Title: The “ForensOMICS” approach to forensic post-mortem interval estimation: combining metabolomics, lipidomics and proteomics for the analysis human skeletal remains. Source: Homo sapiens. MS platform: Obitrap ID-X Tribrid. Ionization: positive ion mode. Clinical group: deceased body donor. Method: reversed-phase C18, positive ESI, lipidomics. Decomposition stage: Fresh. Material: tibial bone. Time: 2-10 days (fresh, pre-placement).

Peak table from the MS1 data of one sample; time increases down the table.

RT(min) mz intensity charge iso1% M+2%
10.65 816.7047 1.4e6 - - -
10.65 822.5718 6.2e5 - - -
10.65 528.4064 5.1e5 - - -
10.65 906.7174 4.8e5 - - -
10.65 622.1048 4.6e5 - - -
10.65 841.7302 4.5e5 - - -
10.65 497.4244 4.3e5 - - -
10.65 1097.7952 4.1e5 - - -
10.65 925.7456 4.0e5 - - -
10.65 713.0093 3.9e5 - - -
10.65 1032.8785 3.5e5 - - -
10.65 638.9728 3.1e5 - - -
10.68 652.6597 1.0e6 1 51 -
10.68 842.7217 1.0e6 1 54 24
10.68 878.7789 9.4e5 - - -
10.68 947.8062 8.8e5 - - -
10.68 607.0949 5.0e5 - - -
10.68 539.0495 3.8e5 - - -
10.68 583.0755 3.3e5 - - -
10.69 912.8092 5.3e5 - - -
10.70 907.8177 3.1e5 - - -
10.71 491.8759 3.4e5 - - -
10.72 887.7307 4.7e5 - - -
10.73 904.7949 1.5e6 - - -
10.73 946.7991 9.9e5 - - -
10.73 840.7069 8.4e5 - - -
10.73 646.6500 4.1e5 1 56 -
10.73 593.0877 3.6e5 - - -
10.73 919.7339 1.8e6 - - -
10.73 893.7187 1.7e6 1 73 -
10.73 664.6600 1.6e6 1 55 -
10.73 972.8221 9.8e5 1 68 -
10.73 727.6230 6.6e5 - - -
10.73 886.7485 3.6e5 - - -
10.75 867.7033 5.0e5 - - -
10.75 929.7188 4.3e5 - - -
10.76 728.6264 4.0e5 - - -
10.77 905.7987 9.6e5 - - -
10.77 724.6446 6.7e5 1 50 -
10.77 1000.8516 6.5e5 1 66 -
10.77 939.8312 6.4e5 - - -
10.77 995.3289 4.1e5 1 84 -
10.77 578.4129 3.7e5 - - -
10.77 994.3287 3.6e5 - - -
10.77 519.3769 3.5e5 - - -
10.77 752.6732 3.3e5 - - -
10.78 750.6602 9.5e5 1 61 -
10.78 778.6903 4.3e5 1 51 -
10.78 636.7799 4.2e5 - - -
10.78 868.7878 3.3e5 - - -
10.79 920.7379 1.3e6 - - -
10.79 899.7612 8.6e5 - - -
10.79 854.7424 7.9e5 - - -
10.79 956.8318 3.1e5 - - -
10.80 776.6754 4.2e5 1 74 -
10.83 583.0759 3.5e5 - - -
10.84 1128.3144 9.9e5 1 103 105
10.84 922.8030 8.4e5 - - -
10.84 1012.8524 7.7e5 - - -
10.84 955.7350 6.1e5 - - -
10.84 866.7227 4.5e5 - - -
10.84 558.4175 3.2e5 - - -
10.86 712.6587 3.4e5 1 54 -
10.87 989.8560 1.5e6 - - -
10.87 892.7394 1.1e6 1 61 -
10.88 601.5185 3.2e5 - - -
10.89 1013.8556 4.5e5 1 73 -
10.90 867.7824 1.3e6 - - -
10.90 969.8285 1.1e6 - - -
10.90 930.8110 9.2e5 1 67 -
10.90 990.8631 7.8e5 - - -
10.90 747.5665 6.6e5 - - -
10.90 1008.7401 5.7e5 - - -
10.90 997.8605 5.4e5 - - -
10.90 533.7179 4.8e5 - - -
10.90 710.6442 4.7e5 1 55 -
10.90 841.7098 4.6e5 - - -
10.90 874.7844 4.5e5 1 60 -
10.90 956.7379 4.0e5 1 45 -
10.90 668.9833 3.7e5 - - -
10.91 857.7581 1.6e6 1 59 17
10.91 884.7780 1.3e6 - - -
10.91 973.8608 8.2e5 - - -
10.91 950.8352 7.4e5 1 61 -
10.91 900.7999 6.2e5 - - -
10.94 885.7815 4.4e5 - - -
10.94 966.8096 3.6e5 - - -
10.95 712.6449 1.9e6 1 53 13
10.95 842.7425 7.1e5 1 65 -
10.95 741.6773 7.1e5 1 21 -
10.95 636.6649 4.6e5 1 60 -
10.95 832.6348 4.0e5 1 55 -
10.96 856.7012 5.9e5 1 60 -
10.96 901.8038 4.2e5 - - -
10.96 808.7013 3.8e5 1 82 -
10.96 834.7167 3.8e5 1 53 -
10.97 873.7137 7.2e5 1 58 -
10.98 678.6755 1.2e6 1 63 -
10.98 899.7290 6.8e5 1 53 -
10.98 743.6155 5.5e5 1 47 -
10.98 949.7821 3.5e5 1 55 -
10.99 636.4458 3.3e5 - - -
11.00 592.7539 4.5e5 - - -
11.00 947.7680 3.7e5 - - -
11.01 769.6308 1.4e6 1 48 13
11.01 838.7480 1.2e6 1 68 24
11.01 972.8556 1.1e6 - - -
11.01 996.8566 5.8e5 - - -
11.01 906.8100 5.7e5 1 62 -
11.02 910.7453 1.3e6 1 54 -
11.02 936.7630 9.1e5 1 77 -
11.02 869.7193 5.8e5 1 58 -
11.02 800.6753 5.4e5 1 62 -
11.02 828.7060 4.1e5 1 67 -
11.04 795.6464 1.2e6 1 62 18
11.07 971.8442 8.5e5 - - -
11.08 896.7382 9.8e5 - - -
11.09 821.6622 1.7e6 1 54 20
11.11 895.7354 1.9e6 - - -
11.11 921.7512 1.7e6 1 72 -
11.11 976.8509 1.6e6 1 58 -
11.11 970.8396 1.3e6 - - -
11.11 918.7556 4.5e5 1 80 -
11.12 776.7486 5.0e5 - - -
11.12 912.8122 3.5e5 - - -
11.13 519.0425 3.1e5 - - -
11.14 911.8087 1.4e6 - - -
11.14 949.8242 7.9e5 - - -
11.14 840.7066 5.9e5 1 77 -
11.14 866.7216 5.8e5 1 54 -
11.14 978.8625 5.6e5 - - -
11.15 815.0771 3.3e5 - - -
11.16 941.7791 1.0e6 - - -
11.17 974.8373 1.5e6 1 78 -
11.17 847.6772 1.4e6 1 54 20
11.17 1002.8679 1.2e6 1 75 -
11.17 948.8190 1.1e6 - - -
11.17 899.7701 9.3e5 1 39 -
11.17 708.5113 8.8e5 - - -
11.17 505.3900 7.8e5 1 22 -
11.17 932.8257 6.9e5 - - -
11.17 991.8718 6.0e5 - - -
11.17 772.6137 5.9e5 - - -
11.17 548.3932 5.9e5 - - -
11.17 923.8436 5.3e5 - - -
11.17 528.4072 4.7e5 - - -
11.17 945.6499 4.6e5 - - -
11.17 902.6275 4.4e5 - - -
11.17 882.7713 4.2e5 - - -
11.17 539.0495 4.1e5 - - -
11.17 848.8250 4.0e5 - - -
11.17 367.3365 4.0e5 - - -
11.17 666.4663 3.2e5 - - -
11.17 726.6605 3.1e5 - - -
11.20 873.6931 1.0e6 1 63 27
11.20 780.7047 6.9e5 1 41 -
11.21 752.6756 1.0e6 1 53 26
11.21 802.7641 9.9e5 1 53 18
11.21 1004.8780 3.5e5 - - -
11.22 703.5396 9.1e5 - - -
11.22 948.7176 6.3e5 - - -
11.22 847.8211 5.5e5 - - -
11.22 892.7376 5.3e5 1 59 -
11.22 466.4105 5.2e5 - - -
11.22 807.7253 5.2e5 1 28 -
11.22 510.4365 4.2e5 - - -
11.22 933.8296 4.1e5 - - -
11.22 709.5146 4.0e5 - - -
11.22 554.0591 3.5e5 - - -
11.22 926.8175 3.5e5 1 51 -
11.22 958.8435 3.3e5 1 72 -
11.22 878.7794 3.9e5 1 65 -
11.24 778.6915 1.8e6 1 57 -
11.24 806.7208 1.1e6 - - -
11.24 710.6444 7.8e5 - - -
11.25 682.6130 4.2e5 - - -
11.26 899.7086 1.7e6 1 66 25
11.26 711.6476 4.6e5 - - -
11.26 858.7163 3.9e5 1 73 -
11.26 945.7717 3.7e5 - - -
11.26 915.6836 3.2e5 - - -
11.29 832.7369 1.2e6 1 54 22
11.29 925.7863 9.8e5 - - -
11.30 804.7068 1.7e6 1 60 -
11.30 491.3743 5.2e5 - - -
11.30 464.3737 4.2e5 - - -
11.30 580.4292 3.9e5 - - -
11.30 549.0618 3.9e5 - - -
11.30 364.3424 3.7e5 - - -
11.31 513.3870 8.1e5 - - -
11.31 944.7699 6.9e5 - - -
11.31 592.4194 5.7e5 - - -
11.31 378.3585 5.3e5 - - -
11.31 568.7348 3.6e5 - - -
11.31 934.7481 3.5e5 1 77 -
11.31 968.1652 3.3e5 - - -
11.35 830.7217 1.7e6 1 52 -
11.35 950.7994 1.3e6 1 63 20
11.35 858.7526 1.1e6 1 47 -
11.35 976.8158 8.2e5 1 70 19
